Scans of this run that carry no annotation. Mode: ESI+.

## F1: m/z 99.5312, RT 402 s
strong (>30%): 87.0047 88.0227 90.9487 97.0096 97.0324
medium (5-30%): 77.9972 96.0064 96.0732 96.1314

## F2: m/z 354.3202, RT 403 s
strong (>30%): 331.3026 354.3189
medium (5-30%): 89.0411 93.0360 99.0031 116.0532 131.0883 132.0935 137.0603 146.0105 149.0637 157.0246 165.0451 171.0443 173.0616 183.0971 196.1203 212.0942 217.0201 239.1620 240.1339 267.1832 272.9629 278.1514 302.9422 309.2064 313.2922 314.2383 319.2141 332.3066 336.2826 337.2194 339.2390 346.6827 347.1681 352.2176

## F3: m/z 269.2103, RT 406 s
strong (>30%): 269.2082
medium (5-30%): 97.0640 111.1157 123.1135 129.0569 133.0876 141.1618 143.0934 153.0888 169.1616 180.0316 185.2115 197.1520 200.0439 203.0264 208.1182 209.0263 212.1445 214.1423 221.0044 222.1431 228.9941 233.1596 234.1483 237.0949 243.1156 251.1703 251.1929 253.9837 257.0204 262.9831 263.0628 265.2199
weak (<5%): 141.1250 190.9633 239.1172

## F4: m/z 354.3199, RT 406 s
strong (>30%): 331.3060 332.3042 349.3134 354.3155
medium (5-30%): 75.0301 77.0068 97.0989 103.0579 107.0520 111.0614 127.0365 131.0690 135.0826 148.0813 149.0985 153.1095 163.0043 165.0950 179.1071 189.0589 195.1329 196.1280 218.1178 223.2457 233.1958 236.1826 249.1750 253.1745 255.1488 265.1687 273.1155 279.2337 313.0815 313.2941 335.2886 352.2257

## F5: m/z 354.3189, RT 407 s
strong (>30%): 331.3016 354.3172
medium (5-30%): 87.0237 97.0207 99.0570 115.0789 118.0719 122.0701 123.0399 127.0989 135.0724 137.0576 168.9914 175.0756 183.0651 195.1195 207.1750 211.0766 217.0255 248.9589 275.1938 279.2296 289.1949 292.1962 313.2897 319.2265 328.2990 329.9891 331.2263 332.3085 335.2840 337.2313 349.3171 350.3203 352.1245 352.2118

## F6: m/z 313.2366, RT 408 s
strong (>30%): 313.2345
medium (5-30%): 109.0995 149.0589 183.1382 197.1586 279.2334 295.2428 297.2432
weak (<5%): 82.0580 99.0274 115.0752 131.9738 139.1061 141.0562 141.1296 142.1355 147.1142 163.1117 171.1644 180.0257 187.1067 189.0516 191.1122 217.2038 226.1364 230.1427 240.1232 242.8706 253.1720 253.2305 255.2097 270.8091 277.2123 281.2466 293.2128 293.9763

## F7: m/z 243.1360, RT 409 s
strong (>30%): 243.1338
medium (5-30%): 77.0047 95.0793 103.0389 116.9706 121.0300 132.9587 152.0837 155.1021 177.9805 187.1490 191.0070 191.1801 201.1331 219.1267 224.0223 239.0322
weak (<5%): 149.1010 149.9851 205.0089 227.2084

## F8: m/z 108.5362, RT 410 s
strong (>30%): 98.5118
medium (5-30%): 81.0348 87.0029 87.4934 104.0336 105.5388

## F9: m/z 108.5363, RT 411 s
strong (>30%): 86.0071 87.0055 95.0098 96.0106 98.0143 104.0358
medium (5-30%): 77.0005 81.0320 97.0258 106.0145

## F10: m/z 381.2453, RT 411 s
strong (>30%): 381.2439
medium (5-30%): 89.0581 95.0862 170.0574 185.0468 196.1031 221.1442 240.0495 249.1901 251.0559 288.9141 302.1864 307.2112 317.1424 331.2173 345.2751 347.0633 355.1993 360.2255 363.2245 379.1096 379.1974 379.2321 379.2704 379.3122
weak (<5%): 147.0760 149.0143 159.0450 187.0271 269.1428 305.2531 316.9707 336.9775 339.2514 341.1656 352.1134

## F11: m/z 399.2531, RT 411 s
strong (>30%): 379.3147 380.3148 397.2313 397.3281 399.2578
medium (5-30%): 84.9595 94.0723 119.0873 120.9781 125.0185 129.0187 168.0705 168.9899 188.0706 215.0727 219.0111 222.1351 254.1257 261.0922 263.1006 276.1892 277.0046 287.0273 297.1498 298.0794 298.8564 312.2344 313.1798 325.0424 325.2549 331.1611 331.1960 338.6771 377.0112 381.3153 396.6873

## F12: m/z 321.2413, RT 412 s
strong (>30%): 319.2249 321.2417
medium (5-30%): 107.0689 303.2951 319.1791
weak (<5%): 91.0500 99.0457 121.0879 122.1091 123.1149 125.0211 135.1183 137.0529 145.0092 147.0030 156.9794 166.9809 171.0176 201.0157 217.9509 224.9477 225.1806 235.1051 258.1228 264.9868 279.1874 281.1476 286.2280 289.9960 290.9028 292.9993 295.1353 300.2115 303.2144 307.2089 319.0039

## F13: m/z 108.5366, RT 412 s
strong (>30%): 86.0065 87.0053 96.0107 100.0157 106.0250

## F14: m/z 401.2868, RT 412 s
strong (>30%): 401.2875
medium (5-30%): 399.2481
weak (<5%): 119.0898 130.0860 134.9265 143.0268 157.0286 167.0453 175.0813 181.0470 184.0958 212.1157 229.0915 244.1445 250.1415 282.1974 283.0607 284.0343 297.1049 297.1551 302.1436 311.2169 329.0963 339.2508 354.2529 371.2173 378.7899 380.1674 381.3091 381.3317 382.1392 383.1753 383.2541 387.0013 399.1966 399.3324

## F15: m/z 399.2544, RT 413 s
strong (>30%): 379.3155 380.3182 397.3200 399.2534
medium (5-30%): 82.9242 90.0659 99.0404 111.0087 115.0133 119.0902 129.0141 134.0897 139.1142 143.0147 167.0600 169.0650 171.0499 198.1157 213.0979 224.1078 227.1049 237.1496 269.1536 293.3093 297.1891 320.1786 325.2171 341.2047 357.1360 378.0037 379.2290 379.2546 381.3376 382.0362 397.0159 397.2339

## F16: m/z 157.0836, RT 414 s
strong (>30%): 157.0832
medium (5-30%): 77.0056 102.0898 115.9537 121.0987 128.9484 130.0831 138.1002 139.0799 140.1150 145.0688 146.9617 152.0003

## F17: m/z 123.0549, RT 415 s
strong (>30%): 88.0224 97.0276 100.0331 111.0389 123.0550
medium (5-30%): 79.0174 91.0243 102.0363 109.0358 112.0356 121.0358

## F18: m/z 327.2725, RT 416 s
strong (>30%): 77.0053 95.0164 327.2730
medium (5-30%): 95.0843 97.1030 109.0995 113.0333 114.0634 119.0850 132.0449 137.0556 147.1189 153.0091 153.0867 163.0724 171.0405 171.0904 173.1452 197.9753 209.1514 227.9169 232.9881 233.1921 235.1714 245.7388 251.2008 260.1143 268.1662 285.1155 285.2811 289.1656 303.1263 304.1215 307.2098 311.2156 325.2743

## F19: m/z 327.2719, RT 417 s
strong (>30%): 77.0050 95.0165 325.2724 327.2725
medium (5-30%): 78.0074 84.9623 95.0895 117.0378 117.0768 131.0829 139.0238 151.1447 152.0583 169.0261 171.0140 179.0046 187.1081 189.0097 199.0551 205.1927 209.1911 215.0135 225.2210 236.1342 251.1991 253.1752 286.9463 294.2163 301.2390 303.2105 303.2992 304.9789 307.2132 311.2888 320.0894 325.3319

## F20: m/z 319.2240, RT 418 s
strong (>30%): 319.2237
weak (<5%): 79.0531 80.9489 89.0577 108.0939 109.0987 117.9925 127.1398 135.1140 141.1249 149.0606 151.0999 156.9900 161.1348 169.1050 178.0968 184.0713 191.0574 228.9990 241.0439 248.1600 253.1341 260.0153 263.1983 272.0554 277.1673 281.1983 285.2789 287.8497 296.2189 297.0290 301.1666 303.3036 304.2896 317.1789 317.2147

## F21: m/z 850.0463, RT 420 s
strong (>30%): 807.9994
medium (5-30%): 278.1205 675.9916 809.0045 850.0486
weak (<5%): 245.9428 250.9357 319.9359 359.9505 391.9253 411.9503 440.2445 503.2185 523.9547 541.5472 563.9649 583.1794 704.2991 725.0583 822.5204

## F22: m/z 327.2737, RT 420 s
strong (>30%): 77.0056 95.0177 327.2744
medium (5-30%): 96.0156 107.0847 113.0245 113.0762 123.0385 125.0588 137.0621 147.0555 164.0748 168.9828 173.1261 177.1255 182.9597 201.1413 245.0815 253.2088 254.1895 259.1737 263.1308 267.1690 275.1585 275.2430 280.0022 285.2786 293.1907 295.1871 297.9517 305.9823 307.1830 317.8766 321.1108 325.2112 325.2738

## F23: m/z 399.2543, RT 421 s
strong (>30%): 379.3179 397.3266 399.2528
medium (5-30%): 112.0092 114.0024 114.9999 125.0189 128.0231 137.0949 143.0161 155.0187 156.0689 167.0700 212.1233 213.0815 214.1563 226.9627 228.0743 229.0838 239.1450 246.9834 255.1501 269.1490 285.1257 301.2983 306.2890 307.2180 311.2116 313.1966 321.3752 325.1910 347.2230 354.9207 380.3134 381.3152 397.2429

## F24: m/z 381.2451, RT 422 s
strong (>30%): 381.2419
medium (5-30%): 97.0960 115.0569 120.9599 134.0865 175.1452 201.1622 241.9678 244.1150 251.2639 262.9960 275.1545 279.9958 287.1248 326.1531 326.2255 330.2903 353.1203 354.9374 359.1288 361.2965 362.2514 363.2369 368.2672 370.2249 379.2386
weak (<5%): 150.9762 167.1081 187.1449 203.0956 283.1769 285.0800 295.2265 340.8664 361.2326 379.3390

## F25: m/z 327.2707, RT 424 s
strong (>30%): 95.0153 327.2706
medium (5-30%): 77.0050 78.0027 99.0457 111.0088 115.9899 120.0865 127.0801 127.1378 133.9654 137.0009 141.1258 142.1016 157.1057 168.9878 173.0995 187.0696 195.1707 209.0355 213.2478 219.0305 220.8048 223.1822 247.0580 249.2557 252.2106 273.1803 275.1300 279.7126 281.1957 287.2341 302.8580 307.2556 309.2109 313.0440

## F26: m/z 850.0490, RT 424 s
strong (>30%): 807.9974 850.0504
medium (5-30%): 192.0803 245.1178 245.9315 246.9223 292.0940 299.9312 319.9283 327.1825 332.1773 411.9323 451.9401 512.6923 521.1619 523.9571 542.4363 543.9713 563.9666 583.9806 633.9318 635.9693 656.0547 675.9896 807.8007 808.9991 811.0099 836.6375
weak (<5%): 167.0819 261.9884 270.9211 307.0690 368.9786 505.0392 583.8411 584.9561

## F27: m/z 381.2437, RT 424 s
strong (>30%): 381.2442
medium (5-30%): 97.0615 111.1140 145.0678 229.8890 271.1379 297.1866 309.2574 310.0143 364.1075 375.2175 379.2441 379.3024
weak (<5%): 85.0992 97.9966 114.9521 145.0431 174.9478 175.0253 181.0903 183.2147 185.0169 187.1374 196.9673 198.0717 220.0661 220.9314 241.1498 243.0011 259.0750 280.8953 341.2175 351.7338 358.2690 361.1878 379.2080

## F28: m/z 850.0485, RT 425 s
strong (>30%): 807.9996 850.0459
medium (5-30%): 676.0073 809.0057
weak (<5%): 327.3152 359.9396 563.9731 675.9713 677.0013 693.9862 807.9099

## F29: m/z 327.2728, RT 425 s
strong (>30%): 327.2697
medium (5-30%): 77.0059 95.0159 113.0317 113.0922 121.0313 122.9774 131.0867 139.0289 155.0760 159.9560 178.1560 183.0619 187.1273 197.1675 200.0944 202.1329 231.1766 249.1328 251.2036 268.2816 271.1930 273.1322 279.1316 283.0383 283.1555 285.2811 293.2137 295.2278 307.2069 311.2162 311.2773 312.2292 314.1506 315.2060 325.2693

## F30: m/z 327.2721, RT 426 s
strong (>30%): 95.0161 327.2716
medium (5-30%): 77.0054 78.0020 97.1058 113.0279 117.0367 127.0762 135.0827 140.9839 146.9949 147.0789 173.0109 187.1091 207.1709 223.7668 232.0385 232.1388 242.2759 259.1020 259.1487 273.1054 277.1678 280.0117 299.1934 302.0970 304.1452 305.7332 307.2068 308.2124 309.2047 311.2328 319.1869 324.2355 325.2123 325.2592

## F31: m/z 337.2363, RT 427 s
strong (>30%): 337.2371
medium (5-30%): 125.0188 149.0606 153.0539 165.0545 207.1001 221.1521 235.1688 249.1780 250.1912 265.1747 335.2213 335.2791
weak (<5%): 99.1155 149.0193 151.1033 165.0877 167.0729 175.1529 180.1083 184.0066 193.0822 195.1136 197.1364 209.1140 246.1671 263.1627 263.2027 277.2110 278.2262 285.1404 307.7031 311.1905 319.3289 321.2867 335.1502

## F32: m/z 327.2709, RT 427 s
strong (>30%): 327.2704
medium (5-30%): 77.0061 83.0851 85.1003 95.0160 96.0198 113.0254 127.0729 135.0432 135.1174 141.1295 147.0336 147.0843 179.1280 184.0310 192.0357 209.1374 215.1094 225.0741 239.0371 247.2064 267.2655 283.1921 285.0844 286.0199 293.2197 299.2053 302.7119 303.2953 305.0661 307.2218 309.7265 318.0997 321.1269 325.1833 325.2705

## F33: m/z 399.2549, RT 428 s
strong (>30%): 296.2971 297.2978 379.3157 397.3236 399.2551
medium (5-30%): 79.0543 86.0942 95.0849 124.0152 125.0214 143.0141 151.0592 153.0553 168.1048 199.0919 226.1358 229.9093 241.1308 245.0735 255.0483 261.1517 282.0641 285.1457 299.1650 307.2264 314.0463 321.3359 334.1899 360.0376 372.1690 375.0285 380.3172 382.2460 383.3147 397.2337 397.2589

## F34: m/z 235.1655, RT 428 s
strong (>30%): 95.0540 111.0429 111.0789 128.9862 166.9449 169.0349 179.1103 186.9944 193.1000 195.0004 200.0982 201.0529 202.1232 203.9692 212.1091 212.1397 214.1382 214.7744 223.0356 229.9993
medium (5-30%): 80.9599 135.8630 154.9768 193.9619

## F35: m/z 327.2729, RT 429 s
strong (>30%): 95.0166 327.2710
medium (5-30%): 77.0046 125.0214 149.0420 167.0080 169.1267 173.0993 190.9653 193.0439 193.1936 197.1293 211.0279 214.1419 245.1736 247.2450 253.1721 257.1571 265.1316 267.1365 267.1965 269.2524 270.0136 278.1241 281.2312 283.1864 285.2807 293.2003 297.8653 302.1752 307.1891 309.2072 311.1164 320.2391 325.1651 325.2630

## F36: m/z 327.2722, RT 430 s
strong (>30%): 77.0043 95.0157 327.2701
medium (5-30%): 83.0861 96.0097 97.0121 104.9336 110.1068 116.0787 133.0850 135.0830 137.0618 140.0385 147.0849 170.9808 171.0085 171.1160 181.0476 189.1706 210.0660 211.1601 215.0046 230.1452 236.1725 236.8938 245.1942 249.1195 259.1544 267.2713 280.1050 287.9482 293.2013 301.1741 310.7433 314.2046 325.2701

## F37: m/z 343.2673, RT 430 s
strong (>30%): 325.2517 341.2518 343.2694
medium (5-30%): 77.0061 85.1013 93.0715 117.0360 129.0340 131.0530 139.0755 141.0517 146.0751 151.1458 159.0455 163.0762 164.0838 171.0655 175.0760 181.0387 184.9587 191.1080 193.1638 204.0661 284.2661 298.2076 301.1373 301.1630 304.1057 307.2404 323.2312 326.2585 326.9195 327.1654 327.2237 327.2719 331.2117

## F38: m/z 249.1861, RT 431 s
strong (>30%): 193.1216 249.1832
medium (5-30%): 85.1054 131.0018 137.0570 140.0249 167.9445 197.1493 201.9362 212.1102 217.0737 220.9933 222.1562 223.1494 224.0098 226.9702 227.0742 238.9993 239.0269 239.1134 243.0181

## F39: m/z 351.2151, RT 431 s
strong (>30%): 331.3091 351.2138
medium (5-30%): 75.0259 79.0212 83.0890 85.1051 95.0137 98.1038 101.0620 125.0152 131.0928 136.0495 137.0565 139.0782 151.0306 155.1071 177.1133 178.8918 179.0662 181.0477 201.0557 209.0659 221.1748 242.1477 249.1054 258.0670 273.1148 284.7242 307.1347 317.0859 328.2364 331.1862 342.1335 343.1416 347.2080 349.3238

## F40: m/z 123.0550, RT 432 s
strong (>30%): 123.0552
medium (5-30%): 88.0239 97.0278 121.0176
weak (<5%): 113.9620

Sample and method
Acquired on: maXis
Study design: Metabolomics of a mouse model of autism induced by maternal immune stimulation (poly I:C) in pregnant mice, with offspring or dams carrying or not Streptococcus colonization. Many tissues and biofluids (feces, brain, liver, placenta, intestine, serum, urine) were sampled.
Run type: blank
Title: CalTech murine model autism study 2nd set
